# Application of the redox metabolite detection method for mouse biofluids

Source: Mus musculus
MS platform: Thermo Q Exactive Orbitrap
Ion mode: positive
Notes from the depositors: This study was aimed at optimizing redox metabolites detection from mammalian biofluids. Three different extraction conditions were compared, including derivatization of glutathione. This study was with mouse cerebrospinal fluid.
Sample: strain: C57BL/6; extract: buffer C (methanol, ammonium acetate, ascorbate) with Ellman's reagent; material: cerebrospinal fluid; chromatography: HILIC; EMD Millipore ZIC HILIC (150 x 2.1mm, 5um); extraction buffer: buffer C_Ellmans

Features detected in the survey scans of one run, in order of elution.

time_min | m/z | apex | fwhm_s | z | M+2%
9.96 | 628.550 | 2.2e4 | 21 | - | -
9.96 | 194.154 | 1.8e4 | 9 | - | -
9.99 | 223.119 | 8.3e4 | 15 | - | -
9.99 | 253.102 | 7.1e4 | 28 | - | -
9.99 | 141.138 | 5.1e4 | 80 | - | -
9.99 | 110.071 | 4.5e4 | 18 | - | -
9.99 | 350.326 | 4.4e4 | 59 | - | -
9.99 | 600.519 | 4.3e4 | 71 | - | -
9.99 | 195.003 | 4.0e4 | 10 | - | -
9.99 | 293.097 | 3.4e4 | 21 | - | -
9.99 | 624.936 | 3.4e4 | 19 | - | -
9.99 | 166.046 | 3.2e4 | 49 | - | -
9.99 | 126.066 | 2.9e4 | 11 | - | -
9.99 | 226.097 | 2.6e4 | 28 | - | -
9.99 | 221.111 | 2.5e4 | 14 | - | -
9.99 | 407.016 | 2.5e4 | 15 | - | -
9.99 | 236.113 | 2.4e4 | 8 | - | -
9.99 | 154.134 | 2.4e4 | 33 | - | -
9.99 | 126.102 | 2.4e4 | 13 | - | -
9.99 | 168.138 | 2.4e4 | 22 | - | -
9.99 | 362.015 | 2.4e4 | 18 | - | -
9.99 | 550.217 | 2.3e4 | 13 | - | -
9.99 | 170.117 | 2.3e4 | 25 | - | -
9.99 | 131.086 | 2.2e4 | 23 | - | -
10.01 | 242.132 | 1.2e5 | 17 | - | -
10.01 | 602.955 | 1.1e5 | 27 | - | -
10.01 | 228.018 | 5.7e4 | 41 | - | -
10.01 | 643.020 | 3.9e4 | 10 | - | -
10.01 | 364.978 | 3.5e4 | 34 | - | -
10.01 | 122.096 | 3.3e4 | 38 | - | -
10.01 | 685.201 | 3.2e4 | 22 | - | -
10.01 | 263.111 | 2.7e4 | 11 | - | -
10.05 | 157.080 | 6.5e4 | 18 | - | -
10.05 | 210.007 | 3.6e4 | 45 | - | -
10.05 | 677.007 | 3.4e4 | 9 | - | -
10.05 | 397.028 | 3.3e4 | 23 | - | -
10.05 | 253.179 | 3.1e4 | 47 | - | -
10.05 | 184.045 | 3.0e4 | 21 | - | -
10.05 | 186.185 | 2.9e4 | 46 | - | -
10.05 | 223.063 | 2.3e4 | 28 | - | -
10.05 | 332.005 | 2.2e4 | 36 | - | -
10.05 | 220.182 | 2.1e4 | 10 | - | -
10.09 | 251.033 | 8.7e4 | 43 | - | -
10.09 | 274.040 | 6.5e4 | 27 | - | -
10.09 | 573.491 | 5.8e4 | 46 | - | -
10.09 | 447.022 | 5.3e4 | 26 | - | -
10.09 | 428.084 | 5.2e4 | 20 | - | -
10.09 | 374.062 | 3.5e4 | 54 | - | -
10.09 | 255.118 | 3.1e4 | 13 | - | -
10.09 | 109.101 | 2.2e4 | 46 | - | -
10.12 | 120.065 | 1.1e5 | 27 | - | -
10.12 | 298.100 | 5.1e4 | 11 | - | -
10.12 | 337.000 | 4.7e4 | 25 | - | -
10.12 | 216.014 | 4.6e4 | 9 | - | -
10.12 | 388.181 | 4.2e4 | 26 | - | -
10.12 | 245.113 | 4.0e4 | 12 | - | -
10.12 | 360.149 | 3.6e4 | 21 | - | -
10.12 | 107.070 | 3.4e4 | 17 | - | -
10.12 | 234.024 | 3.4e4 | 9 | - | -
10.12 | 363.040 | 2.7e4 | 26 | - | -
10.16 | 224.076 | 7.3e4 | 15 | - | -
10.16 | 205.082 | 6.2e4 | 13 | - | -
10.16 | 661.031 | 4.8e4 | 34 | - | -
10.16 | 128.034 | 3.1e4 | 67 | - | -
10.16 | 360.077 | 2.4e4 | 21 | - | -
10.19 | 256.102 | 1.0e5 | 17 | - | -
10.19 | 463.000 | 7.7e4 | 28 | - | -
10.19 | 332.044 | 5.6e4 | 34 | - | -
10.19 | 272.007 | 5.0e4 | 29 | - | -
10.19 | 270.982 | 5.0e4 | 35 | - | -
10.19 | 215.016 | 5.0e4 | 24 | - | -
10.19 | 423.007 | 4.6e4 | 30 | - | -
10.19 | 249.000 | 4.1e4 | 13 | - | -
10.19 | 226.159 | 4.1e4 | 15 | - | -
10.19 | 176.092 | 3.4e4 | 19 | - | -
10.19 | 414.977 | 3.1e4 | 9 | - | -
10.19 | 372.065 | 2.9e4 | 13 | - | -
10.19 | 345.030 | 2.7e4 | 9 | - | -
10.19 | 131.085 | 2.7e4 | 9 | - | -
10.19 | 433.039 | 2.7e4 | 13 | - | -
10.19 | 342.066 | 2.6e4 | 13 | - | -
10.19 | 215.003 | 2.5e4 | 11 | - | -
10.19 | 252.159 | 1.8e4 | 9 | - | -
10.23 | 441.018 | 9.9e4 | 25 | - | -
10.23 | 459.029 | 9.9e4 | 23 | - | -
10.23 | 481.011 | 9.0e4 | 20 | - | -
10.23 | 297.057 | 5.5e4 | 39 | - | -
10.23 | 269.044 | 4.8e4 | 37 | - | -
10.23 | 176.066 | 4.4e4 | 13 | - | -
10.23 | 465.033 | 4.1e4 | 21 | - | -
10.23 | 342.997 | 3.9e4 | 24 | - | -
10.23 | 429.012 | 3.6e4 | 35 | - | -
10.23 | 211.019 | 3.5e4 | 43 | - | -
10.23 | 315.067 | 3.4e4 | 26 | - | -
10.23 | 254.087 | 3.3e4 | 13 | - | -
10.23 | 131.034 | 3.1e4 | 15 | - | -
10.23 | 190.050 | 2.9e4 | 15 | - | -
10.23 | 233.174 | 2.7e4 | 17 | - | -
10.27 | 367.012 | 1.2e5 | 34 | - | -
10.27 | 469.017 | 1.2e5 | 40 | - | -
10.27 | 400.999 | 8.0e4 | 35 | - | -
10.27 | 253.066 | 6.7e4 | 39 | - | -
10.27 | 379.018 | 5.7e4 | 21 | - | -
10.27 | 231.011 | 5.3e4 | 13 | - | -
10.27 | 487.028 | 3.4e4 | 34 | - | -
10.27 | 208.045 | 3.3e4 | 17 | - | -
10.27 | 124.040 | 3.0e4 | 15 | - | -
10.27 | 253.179 | 2.6e4 | 9 | - | -
10.27 | 138.055 | 2.4e4 | 13 | - | -
10.30 | 277.102 | 1.0e5 | 9 | - | -
10.30 | 185.092 | 7.6e4 | 13 | - | -
10.30 | 112.039 | 5.8e4 | 37 | - | -
10.30 | 167.081 | 4.9e4 | 109 | - | -
10.30 | 444.989 | 3.8e4 | 34 | - | -
10.30 | 131.107 | 3.7e4 | 24 | - | -
10.30 | 111.055 | 3.7e4 | 73 | - | -
10.30 | 342.139 | 3.2e4 | 9 | - | -
10.30 | 178.123 | 2.8e4 | 17 | - | -
10.30 | 320.989 | 2.4e4 | 13 | - | -
10.34 | 382.989 | 9.7e4 | 39 | - | -
10.34 | 615.227 | 4.1e4 | 13 | - | -
10.34 | 602.020 | 4.0e4 | 15 | - | -
10.34 | 175.082 | 3.3e4 | 11 | - | -
10.34 | 285.199 | 3.0e4 | 13 | - | -
10.34 | 246.001 | 2.7e4 | 17 | - | -
10.34 | 203.143 | 2.6e4 | 9 | - | -
10.34 | 142.086 | 2.4e4 | 9 | - | -
10.34 | 139.075 | 2.2e4 | 9 | - | -
10.34 | 122.060 | 2.0e4 | 13 | - | -
10.34 | 157.122 | 2.0e4 | 9 | - | -
10.38 | 418.961 | 8.0e4 | 9 | - | -
10.38 | 101.071 | 7.8e4 | 48 | - | -
10.38 | 118.086 | 5.3e4 | 20 | - | -
10.38 | 381.079 | 4.8e4 | 26 | - | -
10.38 | 350.326 | 4.2e4 | 26 | - | -
10.38 | 209.003 | 3.3e4 | 13 | - | -
10.38 | 287.221 | 3.1e4 | 28 | - | -
10.38 | 252.159 | 2.9e4 | 11 | - | -
10.38 | 107.070 | 2.6e4 | 83 | - | -
10.38 | 758.219 | 2.6e4 | 28 | - | -
10.41 | 271.027 | 9.2e4 | 15 | - | -
10.41 | 448.290 | 6.3e4 | 74 | - | -
10.41 | 235.092 | 5.6e4 | 13 | - | -
10.41 | 573.491 | 4.2e4 | 20 | - | -
10.41 | 304.175 | 3.9e4 | 72 | - | -
10.41 | 251.041 | 2.8e4 | 9 | - | -
10.41 | 520.435 | 2.8e4 | 15 | - | -
10.41 | 125.107 | 2.7e4 | 44 | - | -
10.41 | 166.046 | 2.7e4 | 39 | - | -
10.41 | 125.096 | 2.6e4 | 13 | - | -
10.41 | 158.118 | 2.4e4 | 11 | - | -
10.41 | 131.118 | 2.3e4 | 20 | - | -
10.41 | 332.999 | 2.2e4 | 9 | - | -
10.45 | 570.456 | 3.1e4 | 13 | - | -
10.45 | 179.064 | 2.6e4 | 22 | - | -
10.45 | 190.035 | 2.4e4 | 11 | - | -
10.49 | 196.980 | 7.8e4 | 17 | - | -
10.49 | 250.051 | 6.0e4 | 26 | - | -
10.49 | 278.012 | 4.0e4 | 22 | - | -
10.49 | 468.389 | 3.5e4 | 26 | - | -
10.49 | 124.041 | 3.3e4 | 17 | - | -
10.49 | 215.164 | 2.3e4 | 9 | - | -
10.49 | 685.202 | 1.8e4 | 9 | - | -
10.52 | 150.998 | 8.4e4 | 17 | - | -
10.52 | 82.014 | 7.2e4 | 524 | - | -
10.52 | 293.989 | 4.4e4 | 13 | - | -
10.52 | 203.223 | 4.2e4 | 20 | - | -
10.52 | 166.065 | 3.7e4 | 31 | - | -
10.52 | 557.246 | 3.3e4 | 20 | - | -
10.52 | 361.365 | 3.1e4 | 63 | - | -
10.52 | 293.084 | 3.0e4 | 13 | - | -
10.52 | 380.336 | 2.9e4 | 13 | - | -
10.52 | 521.381 | 2.9e4 | 26 | - | -
10.52 | 170.129 | 2.9e4 | 15 | - | -
10.52 | 150.027 | 2.7e4 | 31 | - | -
10.52 | 160.181 | 2.6e4 | 37 | - | -
10.52 | 234.022 | 2.5e4 | 9 | - | -
10.52 | 220.177 | 2.2e4 | 13 | - | -
10.52 | 250.000 | 2.2e4 | 9 | - | -
10.52 | 400.253 | 2.1e4 | 11 | - | -
10.52 | 457.973 | 2.0e4 | 9 | - | -
10.52 | 186.185 | 1.8e4 | 11 | - | -
10.56 | 222.982 | 4.3e4 | 20 | - | -
10.56 | 221.003 | 4.1e4 | 26 | - | -
10.56 | 261.120 | 3.2e4 | 24 | - | -
10.56 | 136.950 | 3.2e4 | 13 | - | -
10.56 | 203.143 | 2.6e4 | 9 | - | -
10.56 | 164.128 | 2.3e4 | 9 | - | -
10.59 | 214.032 | 8.7e4 | 22 | - | -
10.59 | 124.041 | 4.4e4 | 13 | - | -
10.59 | 142.026 | 3.5e4 | 13 | - | -
10.59 | 202.922 | 2.6e4 | 13 | - | -
10.59 | 445.120 | 2.1e4 | 11 | - | -
10.59 | 209.003 | 1.8e4 | 9 | - | -
10.59 | 180.110 | 1.7e4 | 11 | - | -
10.63 | 123.117 | 3.4e4 | 20 | - | -
10.63 | 226.159 | 3.2e4 | 15 | - | -
10.63 | 153.091 | 3.1e4 | 35 | - | -
10.63 | 493.349 | 2.7e4 | 20 | - | -
10.63 | 283.957 | 2.6e4 | 11 | - | -
10.63 | 122.096 | 2.3e4 | 37 | - | -
10.63 | 238.180 | 2.0e4 | 13 | - | -
10.67 | 164.930 | 6.1e4 | 24 | - | -
10.67 | 125.038 | 5.3e4 | 292 | - | -
10.67 | 220.925 | 3.9e4 | 17 | - | -
10.67 | 122.006 | 2.9e4 | 15 | - | -
10.67 | 277.093 | 2.7e4 | 13 | - | -
10.67 | 182.023 | 2.7e4 | 15 | - | -
10.67 | 138.091 | 2.5e4 | 31 | - | -
10.67 | 252.123 | 2.3e4 | 20 | - | -
10.70 | 218.984 | 3.3e4 | 28 | - | -
10.70 | 217.950 | 2.8e4 | 13 | - | -
10.70 | 335.073 | 2.0e4 | 9 | - | -
10.70 | 251.046 | 2.0e4 | 9 | - | -
10.74 | 132.077 | 1.0e5 | 7 | - | -
10.74 | 445.977 | 6.1e4 | 13 | - | -
10.74 | 203.052 | 5.2e4 | 13 | - | -
10.74 | 369.428 | 4.4e4 | 50 | - | -
10.74 | 374.062 | 4.1e4 | 41 | - | -
10.74 | 178.123 | 4.0e4 | 35 | - | -
10.74 | 169.122 | 3.1e4 | 39 | - | -
10.74 | 253.179 | 2.8e4 | 26 | - | -
10.74 | 362.210 | 2.7e4 | 13 | - | -
10.74 | 520.435 | 2.2e4 | 11 | - | -
10.74 | 131.085 | 2.1e4 | 9 | - | -
10.74 | 127.112 | 2.1e4 | 9 | - | -
10.78 | 173.165 | 4.9e4 | 109 | - | -
10.78 | 372.951 | 4.8e4 | 31 | - | -
10.78 | 183.101 | 2.6e4 | 11 | - | -
10.78 | 117.139 | 2.6e4 | 15 | - | -
10.78 | 332.005 | 2.3e4 | 13 | - | -
10.78 | 309.226 | 2.3e4 | 9 | - | -
10.78 | 332.999 | 2.2e4 | 17 | - | -
10.78 | 166.144 | 2.1e4 | 9 | - | -
10.78 | 621.438 | 1.9e4 | 11 | - | -
10.81 | 144.102 | 3.5e4 | 17 | - | -
10.81 | 156.149 | 2.8e4 | 17 | - | -
10.81 | 131.107 | 2.5e4 | 11 | - | -
10.81 | 223.063 | 2.3e4 | 17 | - | -
10.81 | 268.190 | 2.2e4 | 9 | - | -
10.81 | 247.226 | 1.7e4 | 11 | - | -
10.85 | 454.998 | 3.3e4 | 13 | - | -
10.89 | 231.011 | 1.2e5 | 13 | - | -
10.89 | 482.997 | 1.2e5 | 17 | - | -
10.89 | 476.979 | 8.2e4 | 17 | - | -
10.89 | 309.984 | 5.3e4 | 33 | - | -
10.89 | 602.956 | 5.2e4 | 24 | - | -
10.89 | 162.998 | 4.9e4 | 22 | - | -
10.89 | 268.966 | 4.8e4 | 22 | - | -
10.89 | 200.040 | 4.6e4 | 24 | - | -
10.89 | 240.032 | 4.2e4 | 28 | - | -
10.89 | 312.228 | 3.8e4 | 13 | - | -
10.89 | 237.108 | 3.7e4 | 28 | - | -
10.89 | 340.393 | 3.5e4 | 31 | - | -
10.89 | 380.336 | 3.5e4 | 33 | - | -
10.89 | 498.961 | 3.4e4 | 13 | - | -
10.89 | 512.415 | 3.3e4 | 31 | - | -
10.89 | 493.408 | 3.2e4 | 20 | - | -
10.89 | 246.985 | 2.8e4 | 9 | - | -
10.89 | 222.112 | 2.8e4 | 20 | - | -
10.89 | 253.103 | 2.7e4 | 15 | - | -
10.89 | 106.086 | 2.7e4 | 15 | - | -
10.89 | 278.268 | 2.6e4 | 22 | - | -
10.89 | 191.111 | 2.4e4 | 11 | - | -
10.89 | 189.149 | 2.1e4 | 15 | - | -
10.89 | 142.086 | 2.0e4 | 11 | - | -
10.89 | 421.321 | 2.0e4 | 11 | - | -
10.89 | 96.044 | 1.9e4 | 9 | - | -
10.92 | 294.006 | 6.2e4 | 24 | - | -
10.92 | 216.018 | 6.1e4 | 24 | - | -
10.92 | 626.030 | 5.4e4 | 15 | - | -
10.92 | 504.980 | 4.4e4 | 22 | - | -
10.92 | 257.044 | 3.8e4 | 17 | - | -
10.92 | 600.519 | 3.8e4 | 28 | - | -
10.92 | 708.487 | 3.7e4 | 22 | - | -
10.92 | 461.002 | 3.7e4 | 15 | - | -
10.92 | 165.051 | 3.6e4 | 33 | - | -
10.92 | 190.050 | 3.2e4 | 33 | - | -
10.92 | 460.269 | 3.0e4 | 35 | - | -
10.92 | 612.181 | 2.8e4 | 33 | - | -
10.92 | 109.101 | 2.8e4 | 37 | - | -
10.92 | 546.463 | 2.5e4 | 11 | - | -
10.92 | 154.086 | 2.4e4 | 28 | - | -
10.92 | 280.104 | 2.4e4 | 15 | - | -
10.92 | 277.179 | 2.2e4 | 17 | - | -
10.96 | 566.027 | 7.5e4 | 26 | - | -
10.96 | 395.999 | 7.1e4 | 22 | - | -
10.96 | 74.098 | 5.5e4 | 11 | - | -
10.96 | 570.456 | 4.1e4 | 33 | - | -
10.96 | 599.996 | 4.0e4 | 13 | - | -
10.96 | 294.227 | 3.9e4 | 203 | - | -
10.96 | 476.321 | 3.8e4 | 20 | - | -
10.96 | 758.219 | 3.6e4 | 31 | - | -
10.96 | 297.057 | 3.2e4 | 37 | - | -
10.96 | 132.102 | 2.8e4 | 28 | - | -
10.96 | 111.055 | 2.8e4 | 22 | - | -
10.96 | 220.133 | 2.6e4 | 24 | - | -
10.96 | 128.071 | 2.6e4 | 13 | - | -
10.96 | 520.436 | 2.4e4 | 11 | - | -
10.96 | 194.154 | 2.3e4 | 20 | - | -
10.99 | 409.183 | 5.0e4 | 105 | - | -
10.99 | 312.167 | 4.6e4 | 159 | - | -
10.99 | 358.980 | 4.2e4 | 59 | - | -
10.99 | 449.366 | 3.6e4 | 22 | - | -
10.99 | 305.268 | 3.3e4 | 15 | - | -
10.99 | 87.092 | 2.9e4 | 20 | - | -
10.99 | 431.383 | 2.9e4 | 52 | - | -
10.99 | 170.129 | 2.8e4 | 13 | - | -
10.99 | 175.112 | 2.8e4 | 13 | - | -
10.99 | 400.253 | 2.7e4 | 20 | - | -
10.99 | 158.117 | 2.7e4 | 20 | - | -
10.99 | 400.305 | 2.3e4 | 17 | - | -
10.99 | 206.067 | 2.3e4 | 17 | - | -
11.03 | 261.120 | 3.8e4 | 22 | - | -
11.03 | 226.159 | 3.1e4 | 15 | - | -
11.03 | 292.973 | 2.9e4 | 28 | - | -
11.03 | 179.064 | 2.6e4 | 20 | - | -
11.07 | 308.950 | 3.2e4 | 9 | - | -
11.07 | 193.122 | 2.9e4 | 37 | - | -
11.07 | 364.136 | 2.9e4 | 22 | - | -
11.07 | 392.047 | 2.8e4 | 13 | - | -
11.10 | 408.272 | 4.6e4 | 111 | - | -
11.10 | 291.129 | 4.0e4 | 15 | - | -
11.10 | 535.265 | 3.6e4 | 39 | - | -
11.10 | 211.169 | 2.3e4 | 17 | - | -
11.10 | 117.139 | 2.2e4 | 22 | - | -
11.14 | 223.063 | 2.8e4 | 28 | - | -
11.14 | 332.005 | 2.5e4 | 11 | - | -
11.14 | 198.001 | 2.4e4 | 13 | - | -
11.14 | 157.097 | 2.1e4 | 9 | - | -
11.14 | 425.287 | 1.9e4 | 9 | - | -
11.18 | 372.065 | 3.8e4 | 50 | - | -
11.18 | 422.337 | 2.8e4 | 28 | - | -
11.18 | 168.123 | 2.5e4 | 13 | - | -
11.21 | 141.051 | 1.1e5 | 538 | - | -
11.21 | 537.038 | 6.1e4 | 26 | - | -
11.21 | 203.007 | 4.2e4 | 61 | - | -
11.21 | 174.992 | 3.8e4 | 63 | - | -
11.21 | 138.091 | 3.5e4 | 22 | - | -
11.21 | 424.363 | 3.4e4 | 70 | - | -
11.21 | 250.051 | 3.2e4 | 24 | - | -
11.21 | 212.164 | 3.0e4 | 13 | - | -
11.21 | 125.107 | 2.9e4 | 24 | - | -
11.21 | 101.060 | 2.4e4 | 13 | - | -
11.21 | 154.050 | 2.2e4 | 20 | - | -
11.21 | 170.165 | 2.2e4 | 18 | - | -
11.21 | 306.300 | 1.9e4 | 11 | - | -
11.21 | 160.120 | 1.8e4 | 18 | - | -
11.25 | 221.003 | 3.8e4 | 39 | - | -
11.25 | 172.097 | 3.0e4 | 81 | - | -
11.25 | 225.196 | 2.9e4 | 35 | - | -
11.25 | 220.177 | 2.8e4 | 11 | - | -
11.29 | 493.350 | 3.0e4 | 26 | - | -
11.29 | 226.159 | 2.5e4 | 20 | - | -
11.32 | 203.223 | 5.8e4 | 28 | - | -
11.32 | 521.381 | 4.0e4 | 35 | - | -
11.32 | 233.174 | 3.7e4 | 55 | - | -
11.32 | 316.188 | 3.5e4 | 20 | - | -
11.32 | 493.407 | 2.8e4 | 11 | - | -
11.32 | 129.066 | 2.7e4 | 9 | - | -
11.32 | 305.268 | 2.1e4 | 15 | - | -
11.36 | 243.965 | 1.1e5 | 39 | - | -
11.36 | 302.989 | 4.2e4 | 31 | - | -
11.36 | 136.950 | 4.1e4 | 33 | - | -
11.36 | 260.196 | 4.0e4 | 20 | - | -
11.36 | 318.967 | 3.9e4 | 37 | - | -
11.36 | 253.179 | 3.7e4 | 31 | - | -
11.36 | 557.246 | 3.5e4 | 39 | - | -
11.36 | 166.064 | 3.0e4 | 42 | - | -
11.36 | 229.235 | 2.1e4 | 9 | - | -
11.36 | 127.087 | 2.1e4 | 11 | - | -
11.36 | 445.120 | 2.0e4 | 9 | - | -
11.36 | 220.182 | 1.9e4 | 18 | - | -
11.36 | 308.279 | 1.8e4 | 26 | - | -
11.40 | 202.922 | 5.8e4 | 24 | - | -
11.40 | 122.006 | 4.0e4 | 31 | - | -
11.40 | 220.925 | 3.7e4 | 42 | - | -
11.40 | 759.220 | 3.0e4 | 13 | - | -
11.40 | 137.984 | 2.7e4 | 13 | - | -
11.40 | 301.955 | 2.4e4 | 11 | - | -
11.40 | 206.067 | 2.4e4 | 22 | - | -
11.40 | 278.268 | 2.2e4 | 15 | - | -
11.40 | 296.985 | 2.1e4 | 20 | - | -
11.43 | 283.957 | 5.5e4 | 28 | - | -
11.43 | 144.927 | 4.8e4 | 28 | - | -
11.43 | 162.929 | 4.3e4 | 31 | - | -
11.43 | 512.415 | 4.0e4 | 11 | - | -
11.43 | 468.389 | 3.8e4 | 85 | - | -
11.43 | 166.097 | 3.7e4 | 79 | - | -
11.43 | 120.972 | 3.4e4 | 18 | - | -
11.43 | 96.957 | 3.4e4 | 37 | - | -
11.43 | 186.185 | 2.8e4 | 53 | - | -
11.43 | 556.441 | 2.5e4 | 24 | - | -
11.43 | 117.139 | 2.4e4 | 18 | - | -
11.43 | 280.162 | 2.1e4 | 24 | - | -
11.43 | 280.105 | 2.1e4 | 9 | - | -
11.43 | 240.096 | 1.9e4 | 13 | - | -
11.47 | 186.944 | 4.2e4 | 31 | - | -
11.47 | 244.190 | 3.3e4 | 13 | - | -
11.47 | 149.060 | 3.3e4 | 217 | - | -
